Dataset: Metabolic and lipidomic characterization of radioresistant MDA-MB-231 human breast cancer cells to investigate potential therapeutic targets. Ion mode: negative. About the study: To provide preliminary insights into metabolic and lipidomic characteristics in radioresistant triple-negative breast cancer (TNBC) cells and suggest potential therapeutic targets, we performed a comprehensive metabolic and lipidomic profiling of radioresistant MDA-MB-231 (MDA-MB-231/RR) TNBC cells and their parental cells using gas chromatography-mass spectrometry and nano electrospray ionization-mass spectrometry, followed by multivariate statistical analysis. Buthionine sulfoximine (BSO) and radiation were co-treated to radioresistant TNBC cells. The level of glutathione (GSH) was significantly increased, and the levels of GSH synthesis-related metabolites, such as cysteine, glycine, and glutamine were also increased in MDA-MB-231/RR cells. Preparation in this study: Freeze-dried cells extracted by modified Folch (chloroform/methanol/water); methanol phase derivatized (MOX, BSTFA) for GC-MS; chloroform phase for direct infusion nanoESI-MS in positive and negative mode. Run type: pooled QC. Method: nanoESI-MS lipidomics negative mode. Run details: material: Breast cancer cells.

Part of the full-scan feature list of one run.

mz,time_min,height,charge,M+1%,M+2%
605.2,0.02,1.8e3,-,-,-
642.8,0.02,1.6e3,-,-,-
1039.9,0.02,1.5e3,-,-,-
483.1,0.02,1.4e3,-,-,-
909.5,0.02,1.3e3,-,-,-
638.3,0.02,1.3e3,-,-,-
815.1,0.02,1.3e3,-,-,-
601.2,0.02,1.8e3,-,-,-
873.5,0.02,1.8e3,-,-,-
846.6,0.02,1.7e3,-,-,-
498.4,0.02,1.3e3,-,-,-
1048.5,0.02,1.3e3,-,-,-
1092.4,0.02,1.3e3,-,-,-
1015.5,0.02,1.3e3,-,-,-
620.4,0.03,1.8e3,-,-,-
1087.4,0.03,1.8e3,-,-,-
644.0,0.03,1.6e3,-,-,-
678.1,0.03,1.4e3,-,-,-
1097.4,0.03,1.3e3,-,-,-
718.2,0.03,2.6e3,-,-,-
632.1,0.03,2.4e3,-,-,-
597.0,0.03,2.0e3,-,-,-
1085.8,0.03,1.9e3,-,-,-
716.4,0.03,1.9e3,-,-,-
1061.2,0.03,1.7e3,-,-,-
889.8,0.03,1.7e3,-,-,-
1031.2,0.03,1.6e3,-,-,-
791.6,0.03,1.6e3,-,-,-
548.6,0.03,1.5e3,-,-,-
1073.7,0.03,1.3e3,-,-,-
849.5,0.03,1.3e3,-,-,-
803.3,0.03,1.6e3,-,-,-
1076.6,0.03,1.4e3,-,-,-
1029.7,0.03,1.4e3,-,-,-
778.1,0.03,1.2e3,-,-,-
863.3,0.03,2.6e3,-,-,-
764.5,0.03,2.2e3,-,-,-
623.0,0.03,2.2e3,-,-,-
581.3,0.03,2.1e3,-,-,-
623.7,0.03,1.7e3,-,-,-
763.6,0.03,1.7e3,-,-,-
657.0,0.03,1.7e3,-,-,-
744.5,0.03,1.5e3,-,-,-
620.8,0.03,1.4e3,-,-,-
651.0,0.03,1.3e3,-,-,-
1064.4,0.04,2.4e3,-,-,-
838.6,0.04,2.3e3,-,-,-
579.6,0.04,2.0e3,-,-,-
875.9,0.04,1.8e3,-,-,-
817.7,0.04,2.5e3,-,-,-
509.9,0.04,2.4e3,-,-,-
621.8,0.04,2.1e3,-,-,-
604.1,0.04,2.1e3,-,-,-
1058.9,0.04,2.0e3,-,-,-
814.0,0.04,1.9e3,-,-,-
772.2,0.04,1.6e3,-,-,-
751.6,0.04,2.4e3,-,-,-
1039.4,0.04,2.4e3,-,-,-
746.6,0.04,2.2e3,-,-,-
844.6,0.04,1.9e3,-,-,-
1055.0,0.04,1.9e3,1,86,-
732.2,0.04,1.8e3,-,-,-
743.5,0.04,1.8e3,-,-,-
1109.5,0.04,1.6e3,1,79,-
602.0,0.04,1.4e3,-,-,-
676.1,0.04,1.4e3,-,-,-
875.4,0.04,1.4e3,-,-,-
549.0,0.04,2.8e3,-,-,-
816.4,0.04,2.6e3,-,-,-
791.0,0.04,2.6e3,-,-,-
549.1,0.04,2.4e3,-,-,-
744.5,0.04,1.9e3,-,-,-
871.6,0.04,1.9e3,-,-,-
1028.9,0.04,1.8e3,-,-,-
733.5,0.04,1.7e3,-,-,-
750.5,0.05,2.8e3,-,-,-
1012.5,0.05,2.6e3,-,-,-
749.6,0.05,2.6e3,-,-,-
1031.8,0.05,1.9e3,-,-,-
913.6,0.05,1.7e3,-,-,-
1051.2,0.05,1.6e3,1,85,-
574.2,0.05,1.5e3,-,-,-
1111.8,0.05,1.4e3,-,-,-
580.6,0.05,2.6e3,-,-,-
1061.2,0.05,2.1e3,-,-,-
1036.8,0.05,2.1e3,-,-,-
1014.5,0.05,1.9e3,-,-,-
1029.3,0.05,1.6e3,-,-,-
1092.7,0.05,1.3e3,-,-,-
1089.9,0.05,1.3e3,-,-,-
626.1,0.05,2.7e3,-,-,-
834.0,0.05,2.5e3,-,-,-
775.4,0.05,2.2e3,-,-,-
556.1,0.05,2.1e3,-,-,-
624.2,0.05,2.1e3,-,-,-
731.9,0.05,2.0e3,-,-,-
757.1,0.05,2.0e3,-,-,-
1059.7,0.05,1.9e3,-,-,-
844.7,0.05,1.9e3,-,-,-
781.6,0.05,1.8e3,-,-,-
1110.0,0.05,1.6e3,-,-,-
507.8,0.05,1.6e3,-,-,-
1082.5,0.05,1.5e3,-,-,-
670.8,0.05,1.3e3,-,-,-
634.9,0.05,2.5e3,-,-,-
1056.6,0.05,2.3e3,-,-,-
1088.5,0.05,2.1e3,-,-,-
627.3,0.05,2.0e3,-,-,-
826.4,0.05,1.7e3,-,-,-
820.7,0.05,1.6e3,-,-,-
648.8,0.05,1.4e3,-,-,-
911.5,0.05,1.4e3,-,-,-
764.1,0.05,1.3e3,-,-,-
1062.4,0.05,2.7e3,-,-,-
845.4,0.05,2.4e3,-,-,-
1093.5,0.05,2.1e3,1,96,-
1038.5,0.05,2.1e3,-,-,-
1054.6,0.05,2.1e3,-,-,-
842.5,0.05,1.7e3,-,-,-
720.7,0.05,1.7e3,-,-,-
654.9,0.05,1.3e3,-,-,-
1084.3,0.05,1.3e3,-,-,-
776.5,0.06,2.7e3,-,-,-
604.9,0.06,2.6e3,-,-,-
1042.7,0.06,2.4e3,-,-,-
777.7,0.06,2.3e3,-,-,-
1058.3,0.06,2.2e3,1,94,-
658.2,0.06,1.7e3,-,-,-
1095.5,0.06,1.7e3,1,78,-
646.2,0.06,1.6e3,-,-,-
1080.1,0.06,1.6e3,-,-,-
812.8,0.06,1.5e3,-,-,-
1036.1,0.06,1.5e3,-,-,-
1072.7,0.06,1.4e3,-,-,-
1030.7,0.06,1.3e3,-,-,-
1032.6,0.06,1.3e3,-,-,-
1010.3,0.06,1.3e3,-,-,-
750.6,0.06,2.7e3,-,-,-
1042.4,0.06,2.4e3,-,-,-
1057.9,0.06,2.1e3,1,97,-
636.9,0.06,2.0e3,-,-,-
619.4,0.06,1.9e3,-,-,-
654.1,0.06,1.9e3,-,-,-
1091.9,0.06,1.9e3,-,-,-
830.5,0.06,1.9e3,-,-,-
912.6,0.06,1.9e3,-,-,-
1028.6,0.06,1.7e3,-,-,-
742.6,0.06,1.7e3,-,-,-
890.6,0.06,1.7e3,-,-,-
604.2,0.06,1.7e3,-,-,-
667.1,0.06,1.6e3,-,-,-
1075.4,0.06,1.4e3,-,-,-
986.6,0.06,1.4e3,-,-,-
506.2,0.06,1.3e3,-,-,-
653.3,0.06,1.3e3,-,-,-
672.8,0.06,1.1e3,-,-,-
1036.4,0.06,2.7e3,-,-,-
597.5,0.06,2.5e3,-,-,-
751.7,0.06,2.2e3,-,-,-
601.7,0.06,2.0e3,-,-,-
866.3,0.06,2.0e3,-,-,-
1086.7,0.06,2.0e3,-,-,-
617.6,0.06,1.9e3,-,-,-
763.1,0.06,1.8e3,-,-,-
541.2,0.06,1.6e3,-,-,-
884.5,0.06,1.4e3,-,-,-
872.6,0.06,1.4e3,-,-,-
843.6,0.06,1.3e3,-,-,-
873.5,0.06,2.2e3,-,-,-
642.4,0.06,1.8e3,-,-,-
723.4,0.06,1.7e3,-,-,-
1084.7,0.06,1.6e3,-,-,-
1057.6,0.06,1.6e3,-,-,-
775.6,0.06,2.7e3,-,-,-
600.8,0.06,2.1e3,-,-,-
635.4,0.06,1.9e3,-,-,-
1096.2,0.06,1.9e3,1,86,-
1058.4,0.06,1.7e3,-,-,-
872.3,0.06,1.7e3,-,-,-
625.1,0.06,1.6e3,-,-,-
1026.7,0.06,1.4e3,-,-,-
1029.8,0.07,2.2e3,-,-,-
605.1,0.07,2.0e3,-,-,-
643.4,0.07,1.8e3,-,-,-
1044.3,0.07,1.7e3,-,-,-
656.9,0.07,1.6e3,-,-,-
844.1,0.07,1.3e3,-,-,-
579.8,0.07,2.8e3,-,-,-
549.7,0.07,2.7e3,-,-,-
512.1,0.07,1.9e3,-,-,-
646.8,0.07,1.8e3,-,-,-
771.8,0.07,1.7e3,-,-,-
638.5,0.07,1.5e3,-,-,-
1091.4,0.07,1.5e3,-,-,-
1114.5,0.07,1.4e3,-,-,-
833.8,0.07,2.7e3,-,-,-
812.1,0.07,2.2e3,-,-,-
1013.5,0.07,2.1e3,-,-,-
629.8,0.07,2.0e3,-,-,-
845.6,0.07,1.7e3,-,-,-
840.6,0.07,1.6e3,-,-,-
782.3,0.07,1.5e3,-,-,-
1028.2,0.07,1.5e3,-,-,-
508.0,0.07,1.7e3,-,-,-
624.7,0.07,1.5e3,-,-,-
629.1,0.07,1.5e3,-,-,-
1076.6,0.07,1.5e3,-,-,-
779.5,0.07,1.4e3,-,-,-
745.3,0.07,1.4e3,-,-,-
647.2,0.07,1.2e3,-,-,-
776.7,0.08,2.8e3,-,-,-
550.8,0.08,2.6e3,-,-,-
640.4,0.08,2.6e3,-,-,-
837.4,0.08,2.4e3,-,-,-
1061.8,0.08,2.4e3,-,-,-
1070.5,0.08,2.3e3,-,-,-
1031.1,0.08,2.1e3,-,-,-
1085.9,0.08,1.8e3,-,-,-
1057.3,0.08,1.8e3,-,-,-
868.3,0.08,1.7e3,-,-,-
1084.2,0.08,1.5e3,-,-,-
659.5,0.08,1.5e3,-,-,-
773.3,0.08,1.2e3,-,-,-
1035.7,0.08,2.3e3,-,-,-
767.5,0.08,1.9e3,-,-,-
1012.9,0.08,1.8e3,-,-,-
793.4,0.08,1.7e3,-,-,-
1092.9,0.08,1.6e3,1,92,-
802.3,0.08,1.2e3,-,-,-
1064.5,0.08,2.2e3,-,-,-
1087.3,0.08,2.1e3,-,-,-
1084.5,0.08,2.1e3,-,-,-
763.3,0.08,1.8e3,-,-,-
1087.5,0.08,1.8e3,-,-,-
862.7,0.08,1.5e3,-,-,-
650.0,0.08,1.4e3,-,-,-
622.3,0.08,1.4e3,-,-,-
840.3,0.08,1.3e3,-,-,-
657.4,0.08,1.1e3,-,-,-
719.4,0.08,2.3e3,-,-,-
1026.6,0.08,2.3e3,-,-,-
1011.6,0.08,1.9e3,-,-,-
523.1,0.08,1.8e3,-,-,-
723.5,0.08,1.8e3,-,-,-
1030.6,0.08,1.6e3,-,-,-
621.4,0.08,1.5e3,-,-,-
628.6,0.08,1.3e3,-,-,-
839.6,0.08,1.2e3,-,-,-
844.4,0.08,2.7e3,-,-,-
1012.7,0.08,2.5e3,-,-,-
791.4,0.08,2.4e3,-,-,-
508.3,0.08,2.3e3,-,-,-
636.3,0.08,1.7e3,-,-,-
813.4,0.08,1.5e3,-,-,-
659.9,0.08,1.5e3,-,-,-
1050.6,0.08,1.4e3,-,-,-
717.6,0.08,1.3e3,-,-,-
831.3,0.09,2.5e3,-,-,-
569.3,0.09,2.3e3,-,-,-
1058.4,0.09,2.2e3,-,-,-
1043.7,0.09,1.9e3,-,-,-
656.2,0.09,1.8e3,-,-,-
819.8,0.09,1.8e3,-,-,-
1099.4,0.09,1.7e3,-,-,-
605.3,0.09,1.6e3,-,-,-
876.6,0.09,1.3e3,-,-,-
624.3,0.09,2.5e3,-,-,-
556.2,0.09,2.2e3,-,-,-
666.1,0.09,2.1e3,-,-,-
554.2,0.09,2.0e3,-,-,-
859.8,0.09,1.8e3,-,-,-
1058.7,0.09,1.7e3,-,-,-
629.4,0.09,1.5e3,-,-,-
571.1,0.09,1.3e3,-,-,-
1048.0,0.09,1.2e3,-,-,-
1068.5,0.09,2.6e3,-,-,-
773.6,0.09,2.5e3,-,-,-
1061.2,0.09,2.2e3,-,-,-
1037.2,0.09,2.1e3,-,-,-
745.6,0.09,2.1e3,-,-,-
813.7,0.09,1.9e3,-,-,-
659.1,0.09,1.9e3,-,-,-
645.2,0.09,1.8e3,-,-,-
1096.2,0.09,1.6e3,-,-,-
570.3,0.09,1.5e3,-,-,-
636.5,0.09,1.3e3,-,-,-
1082.2,0.09,1.1e3,-,-,-
551.9,0.09,2.8e3,-,-,-
862.5,0.09,2.4e3,-,-,-
866.5,0.09,1.8e3,-,-,-
637.8,0.09,1.4e3,-,-,-
763.6,0.09,1.4e3,-,-,-
555.0,0.09,1.3e3,-,-,-
640.0,0.09,2.7e3,-,-,-
1090.4,0.09,2.5e3,-,-,-
792.5,0.09,2.3e3,-,-,-
716.7,0.09,2.2e3,-,-,-
1053.6,0.09,2.1e3,-,-,-
820.5,0.09,1.9e3,-,-,-
1083.9,0.09,1.8e3,-,-,-
1060.0,0.09,1.6e3,-,-,-
625.0,0.09,1.5e3,-,-,-
874.9,0.09,1.4e3,-,-,-
919.6,0.09,1.4e3,-,-,-
668.3,0.09,1.3e3,-,-,-
598.3,0.10,2.5e3,-,-,-
1031.7,0.10,2.2e3,-,-,-
778.3,0.10,2.1e3,-,-,-
1059.3,0.10,1.9e3,-,-,-
604.1,0.10,1.9e3,-,-,-
693.5,0.10,1.9e3,-,-,-
841.3,0.10,1.8e3,-,-,-
1045.7,0.10,1.6e3,-,-,-
1077.7,0.10,1.5e3,-,-,-
1071.8,0.10,1.2e3,-,-,-
1089.5,0.10,2.1e3,-,-,-
620.2,0.10,1.8e3,-,-,-
871.6,0.10,1.8e3,-,-,-
742.6,0.10,1.6e3,-,-,-
822.3,0.10,1.5e3,-,-,-
404.2,0.10,1.4e3,-,-,-
1055.5,0.10,1.4e3,-,-,-
672.0,0.10,1.3e3,-,-,-
675.9,0.10,1.2e3,-,-,-
639.7,0.10,2.7e3,-,-,-
750.6,0.10,2.5e3,-,-,-
1086.1,0.10,2.3e3,-,-,-
816.3,0.10,2.3e3,1,74,-
773.6,0.10,2.1e3,-,-,-
1062.5,0.10,2.1e3,-,-,-
837.8,0.10,2.0e3,-,-,-
638.5,0.10,2.0e3,-,-,-
625.2,0.10,1.7e3,-,-,-
626.9,0.10,1.7e3,-,-,-
541.2,0.10,1.6e3,-,-,-
875.5,0.10,1.5e3,-,-,-
619.5,0.10,1.4e3,-,-,-
524.3,0.10,1.3e3,-,-,-
1083.3,0.10,1.5e3,-,-,-
812.8,0.10,1.5e3,-,-,-
1057.3,0.10,1.4e3,-,-,-
620.3,0.10,1.3e3,-,-,-
749.5,0.11,2.8e3,-,-,-
1063.2,0.11,2.4e3,-,-,-
747.1,0.11,2.3e3,-,-,-
859.5,0.11,2.1e3,-,-,-
1088.7,0.11,2.0e3,-,-,-
605.5,0.11,1.9e3,-,-,-
574.0,0.11,1.8e3,-,-,-
554.4,0.11,1.6e3,-,-,-
601.6,0.11,1.6e3,-,-,-
732.1,0.11,1.4e3,-,-,-
870.4,0.11,1.4e3,-,-,-
1082.5,0.11,1.4e3,-,-,-
746.5,0.11,2.7e3,-,-,-
1089.6,0.11,2.6e3,1,60,-
745.5,0.11,2.6e3,-,-,-
641.8,0.11,2.6e3,-,-,-
631.6,0.11,2.3e3,-,-,-
638.1,0.11,2.3e3,-,-,-
575.4,0.11,2.3e3,-,-,-
655.1,0.11,2.1e3,-,-,-
774.7,0.11,2.0e3,-,-,-
1084.5,0.11,1.8e3,-,-,-
848.3,0.11,1.6e3,-,-,-
1097.1,0.11,1.6e3,-,-,-
721.6,0.11,2.1e3,-,-,-
523.1,0.11,2.1e3,-,-,-
812.3,0.11,2.0e3,-,-,-
843.4,0.11,1.9e3,-,-,-
619.2,0.11,1.8e3,-,-,-
867.5,0.11,1.8e3,-,-,-
1070.8,0.11,1.8e3,-,-,-
1034.4,0.11,1.7e3,1,94,-
646.9,0.11,1.7e3,-,-,-
1088.1,0.11,1.7e3,-,-,-
575.1,0.11,1.6e3,-,-,-
846.7,0.11,1.5e3,-,-,-
570.1,0.11,1.5e3,-,-,-
984.7,0.11,1.5e3,-,-,-
1055.0,0.11,1.5e3,-,-,-
572.9,0.11,1.2e3,-,-,-
762.5,0.11,2.8e3,-,-,-
1042.8,0.11,2.3e3,-,-,-
1036.3,0.11,1.8e3,1,88,-
637.1,0.11,1.7e3,-,-,-
1113.6,0.11,1.5e3,-,-,-
657.9,0.11,1.2e3,-,-,-
522.3,0.11,1.2e3,-,-,-
1014.0,0.11,2.6e3,-,-,-
883.6,0.11,2.3e3,-,-,-
835.0,0.11,2.2e3,-,-,-
844.6,0.11,2.2e3,-,-,-
506.9,0.11,1.7e3,-,-,-
889.2,0.11,1.7e3,-,-,-
656.1,0.11,1.6e3,-,-,-
794.6,0.11,1.6e3,-,-,-
1032.4,0.11,1.6e3,-,-,-
1061.9,0.12,2.3e3,-,-,-
510.3,0.12,2.2e3,-,-,-
